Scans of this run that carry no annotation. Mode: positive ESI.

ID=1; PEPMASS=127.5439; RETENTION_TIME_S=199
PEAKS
• 84.0150 → 100
• 93.0202 → 65
• 75.0097 → 20
• 56.9651 → 14
• 107.0311 → 3
• 74.9754 → 2
• 62.0021 → 2

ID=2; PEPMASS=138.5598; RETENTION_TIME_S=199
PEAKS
• 56.9651 → 100
• 97.9913 → 10
• 84.0150 → 5
• 128.9506 → 4
• 104.0361 → 3
• 116.0020 → 3
• 121.0397 → 3
• 131.0015 → 3
• 55.9348 → 3
• 113.9639 → 3
• 113.0415 → 2

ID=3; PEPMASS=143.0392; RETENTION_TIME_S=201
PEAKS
• 120.0236 → 100
• 88.0231 → 30
• 79.0179 → 27
• 97.0076 → 11
• 102.0131 → 5
• 78.9970 → 4
• 143.0403 → 4
• 56.9651 → 4
• 70.0126 → 3
• 60.9579 → 2

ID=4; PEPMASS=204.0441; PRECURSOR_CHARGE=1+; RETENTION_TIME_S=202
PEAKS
• 163.0177 → 100
• 181.0286 → 43
• 145.0076 → 34
• 121.9579 → 17
• 139.9818 → 9
• 151.0181 → 8
• 162.0310 → 6
• 133.0076 → 4
• 139.9682 → 3
• 97.0074 → 2
• 186.0337 → 2
• 125.0024 → 2

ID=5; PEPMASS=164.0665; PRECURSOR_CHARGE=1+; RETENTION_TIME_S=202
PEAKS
• 100.0243 → 100
• 118.0348 → 31
• 82.0137 → 19
• 123.0402 → 11
• 121.9578 → 10
• 105.0334 → 9
• 115.0866 → 8
• 123.9547 → 7
• 141.0506 → 5
• 149.0122 → 4
• 139.9821 → 3

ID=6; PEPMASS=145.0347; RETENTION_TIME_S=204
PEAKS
• 122.0192 → 100
• 121.9661 → 91
• 62.9293 → 11
• 103.9556 → 10
• 145.0352 → 6
• 97.0075 → 5
• 120.0236 → 4
• 104.0393 → 3

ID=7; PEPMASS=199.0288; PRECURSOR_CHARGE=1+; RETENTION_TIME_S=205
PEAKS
• 125.0025 → 100
• 158.0029 → 79
• 106.9919 → 50
• 176.0133 → 31
• 74.0964 → 12
• 97.0076 → 11
• 115.9642 → 7
• 148.0186 → 6
• 128.9507 → 5
• 130.0078 → 4
• 78.9972 → 4
• 100.0755 → 3
• 133.9747 → 2

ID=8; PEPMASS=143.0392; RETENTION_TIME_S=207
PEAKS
• 120.0236 → 100
• 88.0231 → 36
• 79.0178 → 35
• 97.0076 → 12
• 102.0129 → 5
• 78.9969 → 4
• 56.9651 → 4
• 143.0401 → 4
• 70.0126 → 3
• 97.0284 → 3
• 60.9579 → 2

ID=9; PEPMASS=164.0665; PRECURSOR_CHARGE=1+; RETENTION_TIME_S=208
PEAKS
• 100.0243 → 100
• 118.0348 → 35
• 115.0866 → 25
• 82.0138 → 19
• 149.0121 → 12
• 123.0402 → 11
• 105.0334 → 10
• 121.9579 → 9
• 123.9547 → 6
• 131.0016 → 6
• 141.0509 → 4
• 139.9820 → 3
• 56.9650 → 3
• 145.0076 → 2

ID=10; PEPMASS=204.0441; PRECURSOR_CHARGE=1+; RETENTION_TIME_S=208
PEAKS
• 163.0177 → 100
• 181.0286 → 46
• 145.0075 → 36
• 121.9578 → 22
• 139.9818 → 11
• 151.0182 → 9
• 162.0311 → 5
• 133.0075 → 4
• 204.0443 → 3
• 139.9682 → 3
• 125.0024 → 2
• 186.0339 → 2
• 97.0074 → 2

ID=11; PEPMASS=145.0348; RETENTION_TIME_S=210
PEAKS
• 122.0192 → 100
• 121.9661 → 89
• 62.9292 → 11
• 103.9555 → 8
• 145.0352 → 6
• 97.0076 → 5
• 120.0238 → 4
• 104.0392 → 2

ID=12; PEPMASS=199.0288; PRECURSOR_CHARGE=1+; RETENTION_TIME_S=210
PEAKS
• 125.0025 → 100
• 158.0029 → 83
• 106.9919 → 48
• 176.0134 → 36
• 74.0964 → 10
• 97.0076 → 9
• 148.0185 → 7
• 115.9641 → 6
• 130.0081 → 5
• 128.9507 → 5
• 100.0757 → 3
• 78.9971 → 3
• 146.9616 → 2

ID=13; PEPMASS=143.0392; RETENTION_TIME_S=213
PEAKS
• 120.0236 → 100
• 88.0231 → 31
• 79.0178 → 30
• 97.0075 → 10
• 102.0129 → 6
• 56.9651 → 4
• 78.9970 → 4
• 70.0125 → 4
• 143.0401 → 3
• 97.0283 → 2

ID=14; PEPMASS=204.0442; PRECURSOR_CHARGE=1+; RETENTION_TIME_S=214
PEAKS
• 163.0178 → 100
• 181.0286 → 50
• 145.0075 → 36
• 121.9579 → 18
• 151.0182 → 9
• 139.9819 → 8
• 162.0305 → 6
• 133.0075 → 5
• 139.9682 → 3
• 186.0336 → 3
• 97.0076 → 3
• 125.0023 → 2
• 204.0439 → 2

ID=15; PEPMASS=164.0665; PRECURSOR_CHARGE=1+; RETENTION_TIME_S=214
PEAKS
• 100.0243 → 100
• 118.0349 → 33
• 82.0138 → 19
• 115.0866 → 12
• 123.0401 → 11
• 121.9578 → 9
• 123.9548 → 8
• 105.0335 → 7
• 149.0122 → 6
• 141.0507 → 4
• 139.9818 → 3
• 131.0016 → 2

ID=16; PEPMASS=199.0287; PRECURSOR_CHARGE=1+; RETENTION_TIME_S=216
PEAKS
• 125.0025 → 100
• 158.0029 → 89
• 106.9919 → 53
• 176.0134 → 32
• 97.0077 → 11
• 74.0964 → 9
• 115.9641 → 8
• 128.9507 → 5
• 148.0184 → 5
• 130.0081 → 5
• 100.0756 → 3
• 78.9971 → 3
• 146.9613 → 2

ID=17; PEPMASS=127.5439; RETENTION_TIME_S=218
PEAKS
• 84.0150 → 100
• 93.0203 → 63
• 75.0097 → 20
• 56.9651 → 15
• 107.0310 → 3
• 74.9754 → 3
• 116.0363 → 2
• 62.0021 → 2

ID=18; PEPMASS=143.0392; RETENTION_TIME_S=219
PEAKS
• 120.0236 → 100
• 79.0178 → 34
• 88.0231 → 33
• 97.0076 → 11
• 102.0130 → 6
• 56.9651 → 4
• 70.0126 → 4
• 143.0401 → 4
• 97.0284 → 3
• 78.9971 → 3

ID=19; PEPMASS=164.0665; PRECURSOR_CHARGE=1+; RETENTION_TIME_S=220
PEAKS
• 100.0243 → 100
• 118.0349 → 33
• 82.0138 → 21
• 115.0865 → 14
• 123.0402 → 12
• 121.9578 → 9
• 105.0334 → 8
• 123.9548 → 7
• 149.0122 → 7
• 141.0506 → 5
• 139.9821 → 2
• 132.0493 → 2
• 131.0018 → 2

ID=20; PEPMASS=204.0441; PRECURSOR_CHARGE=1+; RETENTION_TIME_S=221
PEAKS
• 163.0178 → 100
• 181.0286 → 46
• 145.0076 → 38
• 121.9579 → 20
• 151.0183 → 8
• 139.9822 → 8
• 162.0308 → 6
• 133.0077 → 4
• 139.9688 → 3
• 186.0341 → 2
• 204.0441 → 2

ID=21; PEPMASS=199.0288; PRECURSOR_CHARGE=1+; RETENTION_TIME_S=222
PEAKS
• 125.0025 → 100
• 158.0028 → 78
• 106.9919 → 47
• 176.0134 → 33
• 97.0076 → 10
• 74.0964 → 7
• 115.9641 → 6
• 148.0184 → 6
• 128.9503 → 5
• 130.0076 → 3
• 146.9615 → 3
• 78.9970 → 2
• 100.0757 → 2

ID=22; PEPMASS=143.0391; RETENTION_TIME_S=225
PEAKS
• 120.0235 → 100
• 88.0231 → 38
• 79.0178 → 36
• 97.0076 → 12
• 102.0130 → 6
• 56.9651 → 5
• 143.0403 → 4
• 97.0282 → 4
• 70.0125 → 3
• 78.9970 → 3
• 60.9579 → 2

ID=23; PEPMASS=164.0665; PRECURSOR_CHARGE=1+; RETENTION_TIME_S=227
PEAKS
• 100.0242 → 100
• 118.0348 → 35
• 115.0865 → 19
• 82.0137 → 19
• 123.0401 → 12
• 149.0120 → 10
• 121.9578 → 10
• 105.0334 → 7
• 123.9547 → 6
• 141.0507 → 5
• 131.0014 → 4
• 132.0495 → 3
• 139.9820 → 2

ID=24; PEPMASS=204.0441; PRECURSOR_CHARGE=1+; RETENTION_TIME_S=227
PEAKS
• 163.0177 → 100
• 181.0285 → 44
• 145.0075 → 37
• 121.9578 → 22
• 151.0180 → 9
• 139.9817 → 8
• 133.0076 → 5
• 162.0316 → 5
• 139.9682 → 4
• 186.0344 → 3
• 204.0454 → 2
• 125.0022 → 2
• 97.0074 → 2

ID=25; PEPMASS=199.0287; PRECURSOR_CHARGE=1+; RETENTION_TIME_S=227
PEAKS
• 125.0025 → 100
• 158.0028 → 83
• 106.9919 → 46
• 176.0133 → 33
• 97.0076 → 10
• 115.9642 → 8
• 74.0964 → 7
• 148.0182 → 7
• 130.0076 → 5
• 128.9506 → 4
• 100.0756 → 3
• 133.9746 → 2
• 78.9972 → 2

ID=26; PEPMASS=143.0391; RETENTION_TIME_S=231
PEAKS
• 120.0235 → 100
• 79.0178 → 47
• 88.0231 → 45
• 97.0075 → 12
• 70.0126 → 6
• 56.9651 → 6
• 102.0129 → 6
• 78.9970 → 4
• 97.0283 → 4
• 143.0400 → 3
• 60.9579 → 2

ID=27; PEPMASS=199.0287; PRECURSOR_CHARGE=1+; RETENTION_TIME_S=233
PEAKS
• 125.0025 → 100
• 158.0028 → 81
• 106.9919 → 47
• 176.0134 → 33
• 97.0076 → 9
• 74.0964 → 8
• 148.0185 → 7
• 115.9641 → 7
• 128.9508 → 6
• 130.0079 → 3
• 78.9969 → 3
• 146.9612 → 3
• 100.0757 → 3
• 158.9612 → 2

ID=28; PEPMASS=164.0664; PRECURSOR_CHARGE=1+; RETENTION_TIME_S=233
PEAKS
• 100.0243 → 100
• 118.0348 → 33
• 82.0137 → 20
• 115.0866 → 13
• 123.0402 → 13
• 121.9578 → 8
• 149.0121 → 7
• 105.0335 → 7
• 123.9548 → 6
• 141.0509 → 6
• 131.0013 → 3
• 139.9823 → 2

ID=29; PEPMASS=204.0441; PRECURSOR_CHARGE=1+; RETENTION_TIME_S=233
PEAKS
• 163.0177 → 100
• 181.0285 → 45
• 145.0076 → 34
• 121.9578 → 23
• 151.0181 → 9
• 139.9819 → 9
• 162.0309 → 6
• 133.0076 → 5
• 139.9683 → 4
• 135.0321 → 2
• 186.0338 → 2
• 204.0440 → 2

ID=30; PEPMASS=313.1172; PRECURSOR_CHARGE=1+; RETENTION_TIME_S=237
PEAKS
• 217.0496 → 100
• 199.0388 → 35
• 84.9599 → 14
• 235.0594 → 5
• 240.0654 → 5
• 239.2964 → 4
• 242.8924 → 4

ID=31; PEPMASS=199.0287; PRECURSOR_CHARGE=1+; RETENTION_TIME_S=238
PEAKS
• 125.0025 → 100
• 158.0029 → 82
• 106.9919 → 51
• 176.0134 → 36
• 97.0075 → 10
• 74.0964 → 9
• 115.9640 → 8
• 148.0185 → 6
• 128.9507 → 5
• 130.0080 → 5
• 78.9971 → 3
• 100.0756 → 3
• 146.9612 → 2
• 133.9747 → 2

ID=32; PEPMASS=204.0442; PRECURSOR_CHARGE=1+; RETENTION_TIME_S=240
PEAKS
• 163.0176 → 100
• 181.0286 → 50
• 145.0075 → 40
• 121.9578 → 27
• 151.0180 → 9
• 139.9818 → 9
• 162.0306 → 7
• 133.0077 → 5
• 139.9678 → 4
• 186.0343 → 4
• 125.0025 → 3
• 97.0073 → 3
• 204.0441 → 3
• 135.0226 → 2

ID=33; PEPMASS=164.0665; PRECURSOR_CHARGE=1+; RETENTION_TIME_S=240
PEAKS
• 100.0243 → 100
• 118.0348 → 36
• 82.0138 → 17
• 123.0402 → 14
• 115.0866 → 13
• 121.9578 → 7
• 149.0121 → 6
• 105.0335 → 6
• 123.9549 → 6
• 141.0508 → 5
• 131.0014 → 2
• 132.0494 → 2

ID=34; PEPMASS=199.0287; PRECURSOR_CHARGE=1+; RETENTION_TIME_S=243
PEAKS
• 125.0025 → 100
• 158.0029 → 80
• 106.9919 → 48
• 176.0134 → 31
• 97.0076 → 8
• 115.9640 → 8
• 74.0964 → 8
• 148.0187 → 7
• 130.0082 → 5
• 128.9506 → 4
• 100.0755 → 4
• 78.9971 → 2

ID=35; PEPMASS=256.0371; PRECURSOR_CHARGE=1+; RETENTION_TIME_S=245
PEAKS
• 113.0709 → 100
• 171.0216 → 94
• 189.0318 → 65
• 187.0165 → 63
• 215.0113 → 46
• 233.0221 → 39
• 214.9915 → 11
• 232.9847 → 10
• 132.9025 → 10
• 209.0538 → 8
• 92.1230 → 6
• 67.9820 → 6

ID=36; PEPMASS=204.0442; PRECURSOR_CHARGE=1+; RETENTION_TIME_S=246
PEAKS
• 163.0178 → 100
• 181.0286 → 45
• 145.0075 → 34
• 121.9578 → 26
• 151.0181 → 9
• 139.9818 → 7
• 162.0306 → 7
• 133.0074 → 4
• 139.9683 → 4
• 186.0338 → 2
• 204.0441 → 2
• 97.0075 → 2

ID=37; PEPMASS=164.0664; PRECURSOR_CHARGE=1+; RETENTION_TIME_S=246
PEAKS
• 100.0243 → 100
• 118.0349 → 39
• 82.0137 → 17
• 115.0866 → 16
• 123.0402 → 12
• 149.0121 → 8
• 121.9579 → 8
• 105.0335 → 7
• 141.0508 → 7
• 123.9547 → 5
• 131.0016 → 3
• 132.0493 → 2

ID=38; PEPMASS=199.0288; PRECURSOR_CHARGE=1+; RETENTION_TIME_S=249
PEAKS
• 125.0025 → 100
• 158.0029 → 79
• 106.9919 → 46
• 176.0134 → 33
• 97.0076 → 9
• 115.9642 → 9
• 74.0964 → 8
• 148.0185 → 7
• 128.9509 → 4
• 130.0083 → 4
• 146.9619 → 3
• 100.0756 → 2
• 78.9969 → 2

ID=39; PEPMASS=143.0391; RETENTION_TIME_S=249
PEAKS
• 120.0236 → 100
• 79.0178 → 57
• 88.0231 → 56
• 97.0076 → 12
• 56.9651 → 7
• 70.0126 → 6
• 102.0130 → 6
• 143.0398 → 4
• 97.0283 → 4
• 78.9970 → 4
• 60.9579 → 2

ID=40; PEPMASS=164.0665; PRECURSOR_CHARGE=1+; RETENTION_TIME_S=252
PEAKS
• 100.0243 → 100
• 118.0349 → 31
• 82.0138 → 18
• 115.0865 → 15
• 123.0402 → 13
• 149.0122 → 8
• 121.9579 → 7
• 123.9548 → 6
• 105.0335 → 6
• 141.0509 → 5
• 131.0017 → 3

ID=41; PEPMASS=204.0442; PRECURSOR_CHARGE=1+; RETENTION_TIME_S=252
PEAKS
• 163.0177 → 100
• 181.0285 → 52
• 145.0076 → 35
• 121.9578 → 29
• 151.0181 → 10
• 162.0307 → 7
• 139.9818 → 6
• 133.0075 → 5
• 139.9683 → 3
• 204.0454 → 3
• 186.0343 → 3
• 192.1153 → 2

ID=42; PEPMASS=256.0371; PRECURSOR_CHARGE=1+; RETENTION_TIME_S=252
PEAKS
• 113.0710 → 100
• 171.0215 → 99
• 187.0162 → 63
• 215.0116 → 50
• 189.0321 → 49
• 233.0219 → 34
• 214.9934 → 13
• 214.9725 → 12
• 232.9839 → 10
• 191.0435 → 8
• 205.0267 → 7
• 181.0352 → 6
• 50.9750 → 5

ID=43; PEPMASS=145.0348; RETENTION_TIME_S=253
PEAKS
• 121.9661 → 100
• 122.0191 → 77
• 62.9292 → 11
• 103.9555 → 10
• 145.0351 → 5
• 97.0076 → 5
• 120.0234 → 2

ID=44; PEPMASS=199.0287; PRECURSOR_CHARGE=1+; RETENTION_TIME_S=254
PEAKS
• 125.0025 → 100
• 158.0028 → 81
• 106.9919 → 46
• 176.0133 → 34
• 97.0075 → 10
• 115.9643 → 8
• 74.0964 → 8
• 148.0184 → 7
• 128.9507 → 7
• 130.0079 → 4
• 146.9611 → 3
• 78.9969 → 3
• 100.0756 → 2
• 158.9611 → 2

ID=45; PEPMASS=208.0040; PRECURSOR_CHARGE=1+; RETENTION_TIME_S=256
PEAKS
• 84.9597 → 100
• 135.0232 → 71
• 173.0389 → 38
• 125.9862 → 30
• 143.9967 → 27
• 153.0338 → 24
• 123.0232 → 19
• 102.9702 → 16
• 161.0387 → 9
• 133.0076 → 8
• 191.0494 → 8
• 125.9535 → 5
• 120.9808 → 4
• 147.0231 → 4

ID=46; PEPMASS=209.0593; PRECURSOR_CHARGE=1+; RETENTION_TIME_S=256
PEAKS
• 209.0598 → 100
• 84.9597 → 92
• 135.0231 → 71
• 173.0388 → 41
• 143.9968 → 29
• 125.9862 → 28
• 153.0338 → 25
• 123.0232 → 19
• 102.9702 → 14
• 161.0389 → 9
• 133.0076 → 8
• 191.0492 → 7
• 125.9536 → 5
• 120.9807 → 4

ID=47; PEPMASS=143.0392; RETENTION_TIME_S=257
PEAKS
• 120.0235 → 100
• 79.0178 → 67
• 88.0231 → 63
• 97.0075 → 13
• 70.0126 → 8
• 56.9651 → 8
• 102.0131 → 5
• 143.0399 → 5
• 97.0285 → 5
• 78.9970 → 4

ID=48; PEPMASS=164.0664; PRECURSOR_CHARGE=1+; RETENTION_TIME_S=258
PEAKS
• 100.0243 → 100
• 118.0349 → 33
• 82.0137 → 19
• 123.0402 → 14
• 115.0866 → 12
• 121.9579 → 8
• 105.0336 → 7
• 149.0122 → 6
• 123.9548 → 6
• 141.0508 → 5
• 131.0015 → 3

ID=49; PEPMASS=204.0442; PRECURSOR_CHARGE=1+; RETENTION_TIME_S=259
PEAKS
• 163.0178 → 100
• 181.0286 → 46
• 145.0076 → 39
• 121.9578 → 26
• 151.0181 → 8
• 162.0307 → 6
• 139.9818 → 6
• 133.0076 → 4
• 139.9683 → 4
• 186.0342 → 3
• 192.1167 → 3
• 204.0450 → 2
• 125.0023 → 2

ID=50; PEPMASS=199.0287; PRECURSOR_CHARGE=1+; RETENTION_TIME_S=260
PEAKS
• 125.0025 → 100
• 158.0029 → 83
• 106.9919 → 51
• 176.0134 → 31
• 115.9642 → 10
• 97.0076 → 10
• 74.0965 → 8
• 148.0186 → 5
• 130.0079 → 5
• 128.9506 → 5
• 133.9760 → 3
• 78.9972 → 2
• 100.0756 → 2

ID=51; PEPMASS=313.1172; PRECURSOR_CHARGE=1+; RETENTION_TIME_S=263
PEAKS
• 217.0495 → 100
• 199.0390 → 32
• 84.9596 → 18
• 235.0598 → 5
• 240.0655 → 5
• 220.9048 → 3
• 194.1526 → 3
• 91.0545 → 3
• 199.0118 → 2
• 162.2113 → 2
• 95.9615 → 2

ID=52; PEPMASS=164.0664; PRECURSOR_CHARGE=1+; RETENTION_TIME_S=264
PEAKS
• 100.0242 → 100
• 118.0348 → 34
• 82.0137 → 21
• 115.0865 → 19
• 123.0402 → 14
• 149.0121 → 10
• 121.9578 → 8
• 105.0334 → 6
• 141.0508 → 5
• 123.9547 → 5
• 131.0013 → 4
• 132.0492 → 3

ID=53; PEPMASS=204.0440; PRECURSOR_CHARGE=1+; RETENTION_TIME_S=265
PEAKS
• 163.0176 → 100
• 181.0285 → 45
• 145.0075 → 40
• 121.9578 → 30
• 151.0178 → 8
• 139.9819 → 7
• 162.0305 → 7
• 133.0075 → 5
• 192.1165 → 4
• 139.9682 → 4
• 186.0342 → 4
• 204.0440 → 3
• 97.0073 → 2

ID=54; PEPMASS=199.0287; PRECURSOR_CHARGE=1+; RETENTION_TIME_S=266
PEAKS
• 125.0025 → 100
• 158.0029 → 78
• 106.9919 → 50
• 176.0133 → 33
• 115.9641 → 10
• 97.0076 → 9
• 74.0964 → 7
• 148.0182 → 6
• 130.0077 → 6
• 128.9508 → 5
• 78.9969 → 3
• 133.9747 → 2
• 146.9613 → 2
• 100.0756 → 2

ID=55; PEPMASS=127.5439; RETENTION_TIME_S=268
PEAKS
• 84.0149 → 100
• 93.0202 → 68
• 75.0097 → 17
• 56.9651 → 13
• 107.0308 → 4
• 116.0364 → 3
• 74.9753 → 2
• 62.0021 → 2

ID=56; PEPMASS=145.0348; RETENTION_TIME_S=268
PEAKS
• 121.9661 → 100
• 122.0191 → 71
• 62.9292 → 11
• 103.9555 → 10
• 145.0351 → 6
• 97.0075 → 3
• 81.0142 → 2
• 120.0235 → 2

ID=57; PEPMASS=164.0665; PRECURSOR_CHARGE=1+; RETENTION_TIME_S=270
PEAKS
• 100.0243 → 100
• 118.0348 → 32
• 82.0138 → 19
• 123.0402 → 12
• 115.0866 → 11
• 121.9578 → 7
• 105.0335 → 6
• 123.9548 → 5
• 149.0121 → 5
• 141.0507 → 5
• 131.0016 → 2
• 140.0300 → 2

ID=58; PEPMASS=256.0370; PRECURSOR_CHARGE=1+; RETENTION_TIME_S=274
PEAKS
• 171.0214 → 100
• 113.0709 → 86
• 187.0165 → 77
• 189.0317 → 54
• 215.0119 → 48
• 233.0211 → 25
• 209.0534 → 11
• 205.0268 → 7
• 191.0433 → 7
• 192.0449 → 6
• 183.1113 → 5

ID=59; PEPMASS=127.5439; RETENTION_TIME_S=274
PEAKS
• 84.0150 → 100
• 93.0202 → 68
• 75.0097 → 21
• 56.9651 → 14
• 107.0310 → 5
• 96.0245 → 2
• 116.0362 → 2

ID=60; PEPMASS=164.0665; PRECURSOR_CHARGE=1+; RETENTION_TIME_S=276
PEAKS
• 100.0243 → 100
• 118.0348 → 34
• 82.0138 → 20
• 123.0403 → 14
• 115.0866 → 12
• 121.9578 → 7
• 105.0335 → 6
• 149.0121 → 6
• 141.0509 → 5
• 123.9548 → 4

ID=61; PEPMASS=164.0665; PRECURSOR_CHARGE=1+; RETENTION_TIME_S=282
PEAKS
• 100.0243 → 100
• 118.0349 → 32
• 82.0137 → 20
• 123.0402 → 15
• 115.0866 → 11
• 121.9578 → 7
• 149.0122 → 6
• 141.0509 → 6
• 105.0335 → 6
• 123.9548 → 5
• 140.0297 → 2

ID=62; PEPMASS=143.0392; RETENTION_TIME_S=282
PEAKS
• 79.0178 → 100
• 120.0236 → 96
• 88.0231 → 65
• 70.0126 → 17
• 56.9651 → 12
• 97.0076 → 11
• 102.0130 → 7
• 143.0399 → 6
• 78.9972 → 4
• 97.0282 → 3
• 60.9579 → 3

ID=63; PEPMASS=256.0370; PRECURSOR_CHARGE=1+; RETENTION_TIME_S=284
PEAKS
• 113.0709 → 100
• 171.0213 → 88
• 187.0163 → 62
• 189.0318 → 55
• 215.0118 → 45
• 233.0219 → 27
• 209.0542 → 22
• 214.9738 → 18
• 232.9839 → 10
• 205.0274 → 6
• 214.9937 → 6
• 212.0491 → 6
• 191.0428 → 5

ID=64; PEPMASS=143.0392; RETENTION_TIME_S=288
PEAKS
• 79.0178 → 100
• 120.0235 → 81
• 88.0231 → 64
• 70.0126 → 16
• 56.9651 → 12
• 97.0076 → 10
• 102.0130 → 5
• 143.0397 → 5
• 97.0284 → 4
• 78.9972 → 3
• 60.9579 → 2

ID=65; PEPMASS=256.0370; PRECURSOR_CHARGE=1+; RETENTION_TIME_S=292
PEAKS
• 113.0709 → 100
• 171.0215 → 97
• 189.0320 → 64
• 187.0164 → 63
• 215.0111 → 60
• 233.0217 → 31
• 205.0274 → 11
• 209.0533 → 10
• 232.9836 → 10
• 191.0428 → 8
• 214.9923 → 8
• 212.0484 → 8
• 132.9028 → 6
• 170.0255 → 6

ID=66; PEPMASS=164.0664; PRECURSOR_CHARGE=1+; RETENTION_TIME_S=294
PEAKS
• 100.0243 → 100
• 118.0348 → 34
• 82.0138 → 20
• 115.0866 → 16
• 123.0402 → 15
• 149.0121 → 8
• 121.9578 → 7
• 105.0334 → 6
• 141.0509 → 5
• 123.9547 → 4
• 131.0014 → 3
• 132.0492 → 2

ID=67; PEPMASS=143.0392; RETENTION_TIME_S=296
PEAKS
• 79.0178 → 100
• 120.0236 → 71
• 88.0231 → 61
• 70.0126 → 17
• 56.9651 → 11
• 97.0076 → 9
• 102.0129 → 4
• 143.0402 → 3
• 97.0283 → 3
• 78.9972 → 3
• 60.9579 → 2

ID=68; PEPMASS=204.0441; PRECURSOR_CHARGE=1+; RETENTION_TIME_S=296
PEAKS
• 163.0177 → 100
• 121.9579 → 50
• 181.0286 → 46
• 145.0076 → 37
• 151.0183 → 10
• 192.1162 → 9
• 162.0307 → 8
• 139.9816 → 6
• 139.9691 → 6
• 133.0076 → 5
• 186.0341 → 3
• 204.0442 → 2

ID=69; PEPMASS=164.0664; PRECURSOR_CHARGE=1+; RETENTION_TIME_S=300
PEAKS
• 100.0243 → 100
• 118.0349 → 40
• 115.0866 → 20
• 82.0138 → 19
• 123.0402 → 16
• 149.0122 → 11
• 121.9578 → 6
• 105.0336 → 6
• 141.0507 → 6
• 123.9547 → 4
• 131.0015 → 4
• 132.0493 → 3

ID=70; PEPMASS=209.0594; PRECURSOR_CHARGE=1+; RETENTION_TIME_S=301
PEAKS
• 84.9597 → 100
• 209.0598 → 45
• 135.0232 → 34
• 125.9862 → 31
• 143.9968 → 29
• 173.0389 → 20
• 102.9702 → 15
• 153.0338 → 11
• 123.0231 → 8
• 161.0390 → 4
• 125.9535 → 4
• 120.9808 → 4
• 167.0126 → 3
• 191.0493 → 3

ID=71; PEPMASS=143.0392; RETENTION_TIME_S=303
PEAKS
• 79.0178 → 100
• 88.0231 → 71
• 120.0236 → 63
• 70.0126 → 17
• 56.9651 → 11
• 97.0075 → 8
• 102.0129 → 5
• 97.0284 → 4
• 143.0401 → 3
• 78.9972 → 2
• 60.9579 → 2
• 102.0339 → 2

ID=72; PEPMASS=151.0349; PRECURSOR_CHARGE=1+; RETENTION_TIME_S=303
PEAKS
• 128.0192 → 100
• 119.0635 → 54
• 100.0243 → 40
• 108.0564 → 31
• 113.0710 → 27
• 87.0040 → 15
• 109.9586 → 14
• 118.0353 → 14
• 146.0301 → 13
• 105.0036 → 12
• 96.0209 → 12
• 82.0142 → 9
• 110.0089 → 9
• 105.0262 → 9

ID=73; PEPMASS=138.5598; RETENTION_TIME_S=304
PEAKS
• 56.9651 → 100
• 97.9913 → 11
• 113.0415 → 10
• 104.0362 → 8
• 128.9507 → 7
• 84.0149 → 7
• 121.0397 → 4
• 55.9348 → 3
• 131.0018 → 3
• 113.9635 → 3
• 93.0202 → 2
• 112.9908 → 2
• 75.0096 → 2

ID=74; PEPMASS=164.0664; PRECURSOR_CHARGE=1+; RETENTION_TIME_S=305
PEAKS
• 100.0243 → 100
• 118.0348 → 38
• 82.0137 → 18
• 123.0402 → 16
• 115.0866 → 16
• 149.0121 → 9
• 141.0510 → 7
• 121.9578 → 6
• 105.0335 → 6
• 123.9548 → 4
• 131.0015 → 3
• 132.0492 → 2

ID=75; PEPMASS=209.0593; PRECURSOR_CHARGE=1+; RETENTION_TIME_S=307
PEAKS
• 84.9597 → 100
• 209.0599 → 39
• 135.0232 → 30
• 125.9862 → 30
• 143.9968 → 26
• 173.0389 → 17
• 102.9702 → 14
• 153.0337 → 11
• 123.0232 → 7
• 117.9593 → 4
• 120.9807 → 4
• 125.9537 → 4
• 161.0393 → 3
• 191.0497 → 3

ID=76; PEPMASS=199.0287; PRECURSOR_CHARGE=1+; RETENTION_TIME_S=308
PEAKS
• 125.0025 → 100
• 158.0029 → 82
• 106.9919 → 50
• 176.0134 → 30
• 115.9641 → 21
• 97.0076 → 11
• 74.0964 → 10
• 148.0183 → 8
• 128.9506 → 7
• 133.9753 → 6
• 130.0079 → 5
• 146.9611 → 3
• 100.0757 → 3
• 158.9613 → 3

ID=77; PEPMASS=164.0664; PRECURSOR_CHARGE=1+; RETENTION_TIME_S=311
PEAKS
• 100.0242 → 100
• 118.0348 → 31
• 82.0138 → 20
• 123.0402 → 15
• 115.0866 → 11
• 105.0334 → 7
• 141.0508 → 6
• 121.9578 → 6
• 149.0121 → 5
• 123.9548 → 4
• 131.0017 → 3

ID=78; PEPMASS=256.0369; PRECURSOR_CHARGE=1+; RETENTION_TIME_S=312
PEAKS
• 113.0709 → 100
• 171.0214 → 86
• 187.0164 → 69
• 189.0318 → 61
• 215.0105 → 50
• 233.0222 → 25
• 209.0538 → 21
• 214.9735 → 19
• 212.0476 → 8
• 232.9837 → 8
• 173.0017 → 8
• 205.0274 → 7
• 191.0433 → 7
• 170.0259 → 7

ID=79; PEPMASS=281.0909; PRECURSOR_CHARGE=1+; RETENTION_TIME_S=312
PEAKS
• 217.0494 → 100
• 199.0388 → 37
• 84.9596 → 16
• 235.0598 → 11
• 240.0652 → 9
• 189.0546 → 3
• 102.9699 → 3

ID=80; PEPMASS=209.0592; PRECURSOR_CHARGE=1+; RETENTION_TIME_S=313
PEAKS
• 84.9596 → 100
• 209.0598 → 34
• 125.9862 → 30
• 143.9967 → 29
• 135.0231 → 26
• 173.0388 → 15
• 102.9701 → 14
• 153.0337 → 8
• 123.0231 → 7
• 117.9593 → 3
• 120.9809 → 3
• 125.9537 → 3
• 167.0120 → 3
• 133.0075 → 3

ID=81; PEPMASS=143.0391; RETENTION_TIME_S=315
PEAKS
• 79.0178 → 100
• 88.0230 → 61
• 120.0235 → 42
• 70.0126 → 15
• 56.9651 → 11
• 97.0076 → 6
• 102.0336 → 4
• 143.0399 → 3
• 97.0284 → 3
• 102.0129 → 3

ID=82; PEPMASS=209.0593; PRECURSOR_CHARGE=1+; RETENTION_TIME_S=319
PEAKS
• 84.9597 → 100
• 209.0597 → 32
• 125.9862 → 30
• 143.9967 → 28
• 135.0232 → 23
• 102.9702 → 15
• 173.0388 → 13
• 123.0232 → 7
• 153.0339 → 7
• 117.9596 → 4
• 120.9807 → 4
• 167.0124 → 4
• 191.0491 → 3
• 125.9538 → 3

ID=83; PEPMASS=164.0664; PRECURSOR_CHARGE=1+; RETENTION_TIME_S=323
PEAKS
• 100.0243 → 100
• 118.0349 → 34
• 82.0137 → 19
• 123.0403 → 15
• 115.0866 → 14
• 149.0122 → 7
• 105.0335 → 7
• 121.9578 → 6
• 141.0507 → 5
• 123.9548 → 5
• 107.0491 → 4
• 131.0015 → 2
• 135.0804 → 2

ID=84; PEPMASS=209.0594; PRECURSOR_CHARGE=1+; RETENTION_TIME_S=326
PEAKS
• 84.9597 → 100
• 125.9862 → 32
• 143.9968 → 27
• 209.0598 → 26
• 135.0231 → 18
• 102.9702 → 15
• 173.0389 → 12
• 153.0338 → 7
• 117.9594 → 5
• 123.0233 → 5
• 120.9808 → 4
• 167.0129 → 4
• 125.9539 → 4
• 162.0072 → 3

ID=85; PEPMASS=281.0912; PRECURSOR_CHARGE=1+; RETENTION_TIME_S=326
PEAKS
• 217.0494 → 100
• 199.0388 → 36
• 84.9596 → 17
• 240.0654 → 11
• 235.0599 → 10
• 189.0544 → 3
• 102.9701 → 3

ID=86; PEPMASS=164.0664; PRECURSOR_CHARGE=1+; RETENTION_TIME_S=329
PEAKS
• 100.0243 → 100
• 118.0348 → 35
• 82.0137 → 21
• 123.0402 → 15
• 115.0866 → 12
• 149.0121 → 6
• 141.0507 → 6
• 105.0335 → 6
• 121.9579 → 6
• 123.9548 → 4
• 131.0014 → 3

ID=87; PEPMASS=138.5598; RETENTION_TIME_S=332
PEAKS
• 56.9651 → 100
• 97.9914 → 10
• 113.0414 → 10
• 128.9507 → 8
• 104.0362 → 6
• 84.0148 → 5
• 55.9347 → 4
• 121.0395 → 4
• 113.9638 → 3
• 116.0019 → 2

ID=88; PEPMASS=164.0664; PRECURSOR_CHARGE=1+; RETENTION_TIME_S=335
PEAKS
• 100.0243 → 100
• 118.0349 → 34
• 82.0137 → 20
• 123.0402 → 17
• 115.0866 → 10
• 121.9578 → 6
• 105.0334 → 6
• 141.0508 → 6
• 149.0121 → 5
• 123.9548 → 4

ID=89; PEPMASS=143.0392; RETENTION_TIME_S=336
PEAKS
• 79.0178 → 100
• 88.0230 → 60
• 120.0235 → 27
• 70.0126 → 17
• 56.9651 → 11
• 102.0337 → 4
• 97.0283 → 3
• 97.0076 → 3
• 102.0130 → 2

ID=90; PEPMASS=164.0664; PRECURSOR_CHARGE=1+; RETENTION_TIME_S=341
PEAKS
• 100.0243 → 100
• 118.0348 → 37
• 115.0866 → 20
• 82.0137 → 18
• 123.0401 → 16
• 149.0121 → 11
• 141.0507 → 8
• 105.0335 → 5
• 121.9579 → 5
• 123.9547 → 3
• 131.0014 → 3
• 132.0494 → 2

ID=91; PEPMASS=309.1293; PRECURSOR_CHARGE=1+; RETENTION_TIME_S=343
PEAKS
• 309.1313 → 100
• 207.1013 → 22
• 220.9056 → 20
• 221.9066 → 15
• 137.0683 → 7
• 202.8950 → 7
• 57.0705 → 5
• 115.0863 → 4

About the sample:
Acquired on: Q Exactive
Method: LC-MS/MS, Q Exactive, DDA
Run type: blank
Title: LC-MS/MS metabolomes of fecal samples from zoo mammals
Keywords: Feces
